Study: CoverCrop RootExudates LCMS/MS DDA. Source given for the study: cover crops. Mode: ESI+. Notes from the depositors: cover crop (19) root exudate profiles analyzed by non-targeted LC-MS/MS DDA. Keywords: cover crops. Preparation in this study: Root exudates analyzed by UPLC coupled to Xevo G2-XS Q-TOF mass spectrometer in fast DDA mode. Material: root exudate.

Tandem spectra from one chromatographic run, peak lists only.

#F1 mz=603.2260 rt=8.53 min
125.101:144 133.089:77 143.036:79 151.040:79 277.165:72 281.223:77 289.146:74 559.254:999 560.257:70 560.286:79 561.323:81 572.438:81 583.676:85 585.302:87

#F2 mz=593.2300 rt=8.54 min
183.053:559 233.078:428 351.194:416 368.262:369 400.879:321 404.326:464 414.160:321 427.250:547 460.669:392 480.149:500 481.748:999 487.216:357 525.356:369 557.302:357

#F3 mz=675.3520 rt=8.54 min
291.258:58 311.143:55 425.077:71 431.080:30 454.112:34 498.241:37 536.957:37 593.250:373 593.421:36 594.255:78 609.382:65 646.843:55 658.268:36 675.358:999

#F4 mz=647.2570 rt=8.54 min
89.058:168 387.207:181 411.748:314 445.311:181 445.339:309 513.762:159 602.249:358 602.325:194 603.268:785 603.293:999 604.281:283 604.314:172 638.840:181 641.031:578

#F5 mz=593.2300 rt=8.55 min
81.072:592 85.108:358 133.088:345 216.075:432 291.174:678 352.224:407 355.775:358 358.186:432 489.590:432 504.242:432 519.246:358 529.291:999 575.320:555 593.227:872

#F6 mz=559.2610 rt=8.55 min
99.045:375 109.076:492 143.040:555 145.052:663 194.044:477 225.005:999 251.136:336 265.996:344 398.231:367 515.215:539 515.235:336 524.304:352 528.144:609 542.280:305

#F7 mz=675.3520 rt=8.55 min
123.084:131 140.080:55 309.114:130 317.231:69 360.190:73 425.066:109 469.226:53 478.553:172 501.190:80 593.233:70 593.257:190 594.250:74 646.333:80 675.361:999

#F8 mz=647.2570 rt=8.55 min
89.060:82 90.988:85 137.064:67 152.118:76 272.137:96 366.246:71 391.208:73 399.202:70 428.666:132 493.173:68 566.286:67 603.286:439 604.265:99 647.266:999

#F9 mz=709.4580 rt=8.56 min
85.071:519 125.067:260 257.125:260 367.228:220 393.215:558 423.196:999 465.015:425 465.894:236 520.005:362 538.173:370 650.953:220 686.053:385 687.672:228 701.833:220

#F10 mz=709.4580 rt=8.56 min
130.066:213 158.026:182 207.071:244 272.141:172 335.153:187 402.232:426 423.194:999 423.218:257 423.278:172 430.211:234 469.163:172 632.585:759 691.334:166 692.350:442

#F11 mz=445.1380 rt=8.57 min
84.046:626 151.134:829 157.091:525 158.053:846 203.119:542 219.105:542 250.114:728 260.965:508 263.088:558 300.145:558 333.185:999 363.051:897 405.207:711 427.214:779

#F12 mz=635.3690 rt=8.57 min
63.916:217 167.112:225 175.113:248 198.121:256 237.163:775 347.217:217 369.133:225 421.746:341 424.264:356 455.251:364 508.692:248 532.266:294 574.575:999 618.195:232

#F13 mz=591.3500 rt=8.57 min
167.122:500 219.114:553 240.136:535 261.137:500 296.152:892 300.152:535 311.126:535 316.086:553 339.086:749 347.172:606 435.119:589 473.192:999 533.282:500 559.344:910

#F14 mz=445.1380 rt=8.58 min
123.081:485 163.085:504 168.034:533 191.147:774 278.160:679 289.142:378 297.045:388 305.142:369 311.190:776 363.162:407 364.162:999 375.181:456 427.225:543 428.213:369

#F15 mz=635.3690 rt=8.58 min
123.112:256 249.073:274 335.177:460 343.136:248 389.159:292 418.840:787 424.291:301 449.188:398 497.263:345 503.249:398 534.286:318 554.282:999 562.232:407 599.302:371

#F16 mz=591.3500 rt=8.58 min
191.051:121 209.086:121 273.142:125 285.125:150 290.145:175 295.276:175 307.163:205 340.841:146 346.181:205 450.169:163 476.366:188 529.090:159 529.286:130 591.342:999

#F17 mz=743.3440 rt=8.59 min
131.068:26 371.122:22 423.200:999 424.203:155 424.233:36 445.259:31 532.918:22 563.816:26 604.456:26 622.978:22 625.204:19 662.260:20 724.212:26 725.327:27

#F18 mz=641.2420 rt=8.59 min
197.140:370 253.233:546 306.148:490 333.172:453 461.283:999 461.305:442 504.748:416 506.246:398 543.288:786 597.263:926 597.285:933 601.225:379 602.414:759 627.329:555

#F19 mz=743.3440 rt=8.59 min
177.109:35 177.121:41 354.250:38 423.198:999 424.206:231 424.233:89 434.190:57 489.316:42 491.307:45 501.297:32 557.287:38 636.700:56 638.328:61 733.352:58

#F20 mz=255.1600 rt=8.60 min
105.038:168 107.088:123 135.122:501 171.115:207 185.123:204 186.089:241 186.113:123 200.109:999 208.117:249 213.173:237 214.121:638 226.164:200 227.136:213 241.094:204

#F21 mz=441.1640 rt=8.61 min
100.077:444 147.077:633 179.071:444 193.111:744 200.126:333 263.148:500 337.275:544 343.132:999 395.245:344 398.272:422 400.132:388 423.197:455 424.265:600 433.929:422

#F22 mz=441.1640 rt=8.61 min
136.930:460 221.163:390 254.208:322 281.128:345 327.211:471 339.114:551 341.217:367 343.134:678 348.091:437 359.128:413 399.723:827 405.238:356 421.720:345 423.187:999

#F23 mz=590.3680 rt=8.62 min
71.088:323 244.189:197 256.148:202 366.107:242 410.330:246 428.337:999 428.355:626 429.334:399 430.243:333 430.726:247 467.092:212 547.393:197 555.385:252 573.282:247

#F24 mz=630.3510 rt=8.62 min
133.087:230 166.103:314 225.090:208 257.121:275 272.104:443 311.127:247 343.124:326 343.137:999 447.983:202 514.345:264 587.289:213 607.894:241 613.356:286 630.353:449

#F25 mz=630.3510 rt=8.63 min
124.042:774 159.102:516 195.124:680 261.208:516 298.098:774 343.124:927 343.145:704 383.158:539 541.225:457 545.293:692 575.230:837 587.308:999 613.330:797 622.334:621

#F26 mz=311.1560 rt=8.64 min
135.078:139 135.086:276 135.122:282 137.067:124 145.097:127 173.129:462 173.138:228 191.143:999 201.143:173 219.139:493 220.148:119 251.166:253 252.163:150 270.164:124

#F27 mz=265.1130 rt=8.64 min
79.056:551 107.094:951 133.100:589 149.041:548 149.102:470 173.136:769 177.125:821 208.115:999 208.124:990 209.121:682 210.139:639 219.189:952 223.133:482 251.176:574

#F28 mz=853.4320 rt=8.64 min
506.319:330 532.297:109 533.286:126 642.297:143 687.356:87 804.478:140 814.191:126 818.278:115 819.548:92 823.472:84 835.370:145 836.603:131 850.176:112 853.429:999

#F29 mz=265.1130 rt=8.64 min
98.108:508 109.042:508 121.104:683 135.083:966 148.087:475 151.041:524 163.122:688 173.129:508 173.137:639 176.151:917 209.119:491 219.127:999 219.196:557 221.132:459

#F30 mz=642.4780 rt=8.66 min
175.120:30 242.286:999 243.290:93 319.169:28 323.113:42 323.130:68 327.161:42 343.135:29 477.155:52 495.259:28 522.698:35 542.517:32 560.296:27 634.321:28

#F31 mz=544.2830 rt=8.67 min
122.057:362 271.214:395 275.178:351 280.072:461 290.087:812 293.186:373 381.249:571 382.260:999 403.265:549 417.253:417 429.233:538 497.257:724 530.331:384 544.279:955

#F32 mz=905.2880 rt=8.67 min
85.035:23 242.202:24 499.598:58 565.159:36 607.340:22 719.811:23 801.479:29 810.398:44 835.403:21 851.335:26 856.432:24 865.095:30 888.530:22 905.286:999

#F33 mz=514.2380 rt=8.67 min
112.109:316 146.077:410 149.134:347 217.120:410 221.028:389 221.157:347 267.096:316 305.128:400 333.128:494 345.146:716 353.074:368 359.216:999 434.490:400 474.217:442

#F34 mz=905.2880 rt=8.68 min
247.113:21 404.219:32 435.128:24 511.241:38 511.263:27 586.244:27 596.287:34 631.294:27 710.279:29 774.771:25 777.437:24 841.424:93 864.308:30 905.288:999

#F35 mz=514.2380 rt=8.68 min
177.106:349 190.124:395 207.100:395 240.172:441 242.121:441 265.118:999 343.135:810 343.160:676 363.184:363 369.288:372 371.292:383 391.138:674 412.280:383 454.198:476

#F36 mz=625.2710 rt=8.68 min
215.115:68 322.171:145 343.137:72 377.671:103 445.317:999 446.316:396 465.193:65 527.310:398 527.329:486 528.319:283 545.324:143 546.330:65 580.271:88 581.276:70

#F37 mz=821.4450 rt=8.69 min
152.054:73 409.220:58 419.219:62 535.304:88 562.838:94 572.272:184 621.194:81 709.952:67 727.384:54 788.192:88 804.216:96 806.047:62 817.688:146 821.452:999

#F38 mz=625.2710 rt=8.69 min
143.118:73 305.105:74 361.179:68 445.310:999 446.318:210 446.341:94 497.733:100 527.323:812 528.316:123 528.345:76 543.996:105 546.332:123 585.263:69 608.325:146

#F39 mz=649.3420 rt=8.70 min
89.065:130 198.182:166 232.128:143 243.114:159 259.100:231 259.113:233 279.135:999 279.149:221 280.143:177 296.106:212 305.110:135 424.184:164 538.436:204 605.289:196

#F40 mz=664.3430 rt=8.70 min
132.044:491 141.163:999 206.997:856 223.151:597 225.004:597 281.151:529 305.168:510 327.196:443 337.136:491 357.082:491 463.901:529 582.993:741 585.411:452 647.341:635

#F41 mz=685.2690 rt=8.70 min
233.072:285 240.158:277 317.127:259 353.186:339 374.079:348 430.832:490 505.315:811 564.739:713 629.730:704 641.277:544 641.303:999 645.358:312 657.935:259 680.695:357

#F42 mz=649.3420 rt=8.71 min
89.060:311 119.074:174 245.126:196 279.135:999 279.149:233 280.140:188 328.249:135 371.244:610 377.213:194 380.170:194 396.207:160 527.175:135 592.278:165 632.456:165

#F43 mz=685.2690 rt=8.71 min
133.093:999 171.010:333 213.077:259 219.158:718 391.220:244 411.232:259 461.284:281 497.282:385 505.301:428 505.318:904 568.250:355 583.906:266 641.290:769 642.298:333

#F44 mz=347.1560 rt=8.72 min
58.072:560 93.041:413 109.068:346 122.103:413 159.119:999 189.049:426 193.129:480 201.997:373 246.121:546 247.142:453 259.173:426 264.159:520 287.168:880 301.240:466

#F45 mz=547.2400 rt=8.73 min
207.145:216 263.095:253 263.127:999 264.124:253 335.203:216 338.144:438 375.266:456 427.154:234 439.191:284 517.302:241 518.303:783 518.782:419 529.363:228 547.233:364

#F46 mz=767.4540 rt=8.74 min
291.161:393 312.176:536 400.181:464 489.232:393 613.991:714 644.738:560 655.151:416 673.268:464 695.415:381 707.278:416 732.448:393 738.057:405 750.291:405 767.446:999

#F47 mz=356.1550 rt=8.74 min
119.086:105 143.093:47 172.084:43 187.116:178 190.094:72 195.123:56 205.124:73 265.155:45 272.177:51 315.191:44 338.177:999 339.180:217 339.199:80 339.241:46

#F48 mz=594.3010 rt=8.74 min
190.137:459 246.122:864 323.172:986 435.251:446 466.139:661 476.753:905 490.284:446 492.937:999 502.714:580 516.266:594 549.274:675 553.272:823 553.300:753 594.298:946

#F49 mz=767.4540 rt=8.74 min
344.151:390 416.158:453 468.518:421 469.270:655 471.279:671 629.836:468 659.192:406 668.321:468 685.978:453 729.713:515 737.354:999 739.495:515 742.728:796 750.536:468

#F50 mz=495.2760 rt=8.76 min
289.118:153 289.194:153 329.205:236 336.164:114 355.119:173 366.150:180 383.144:114 386.196:163 408.243:159 437.185:173 451.341:128 465.267:142 477.281:177 495.273:999

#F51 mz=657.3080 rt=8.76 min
270.129:53 337.219:77 343.125:683 343.142:999 344.148:130 356.206:49 358.130:54 375.181:53 438.279:57 486.923:62 534.951:64 576.424:53 617.356:96 627.892:49

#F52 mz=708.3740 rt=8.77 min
133.087:116 145.053:160 225.011:151 357.091:132 423.283:157 471.172:144 536.042:185 537.170:194 645.814:122 667.253:128 667.275:620 667.339:144 690.364:180 708.370:999

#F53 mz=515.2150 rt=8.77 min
110.064:999 178.105:706 207.119:896 221.057:672 263.150:758 344.102:896 351.117:572 394.304:861 415.188:586 416.342:741 423.105:655 459.183:620 466.264:603 498.254:568

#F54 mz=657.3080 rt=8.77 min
175.098:30 251.153:33 327.150:32 337.235:133 343.135:999 344.127:74 344.143:121 361.159:31 451.212:62 469.311:31 490.926:42 586.320:44 625.259:37 640.319:50

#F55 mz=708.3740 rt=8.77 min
89.061:618 139.966:546 327.206:566 393.291:391 439.225:412 462.319:505 495.187:566 511.412:999 554.318:371 611.353:494 669.372:381 676.814:371 691.849:412 708.380:484

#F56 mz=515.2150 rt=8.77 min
177.118:616 261.215:583 263.138:549 263.161:466 284.110:999 291.198:466 367.264:466 375.153:566 387.116:533 392.152:683 394.230:566 410.168:616 410.190:466 474.105:516

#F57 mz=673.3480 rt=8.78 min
129.048:168 243.112:390 259.104:209 279.129:386 279.140:999 302.178:130 336.196:188 343.136:148 395.227:137 424.194:185 632.302:171 633.344:230 637.276:130 673.357:504

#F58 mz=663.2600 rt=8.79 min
185.191:45 217.860:40 225.004:48 277.142:44 343.026:44 343.132:999 344.127:84 357.087:52 469.257:46 486.326:110 526.200:40 617.322:53 622.202:58 631.430:41

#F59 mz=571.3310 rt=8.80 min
97.100:519 120.078:580 138.067:540 168.148:540 179.070:500 212.153:560 336.063:500 348.273:999 365.251:979 372.181:500 387.811:500 403.175:519 511.272:759 536.338:859

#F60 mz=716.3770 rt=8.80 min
125.095:147 251.126:85 333.195:64 343.191:79 453.215:64 506.293:134 523.465:66 534.386:66 570.282:85 600.513:88 615.342:112 618.366:75 685.906:83 716.380:999
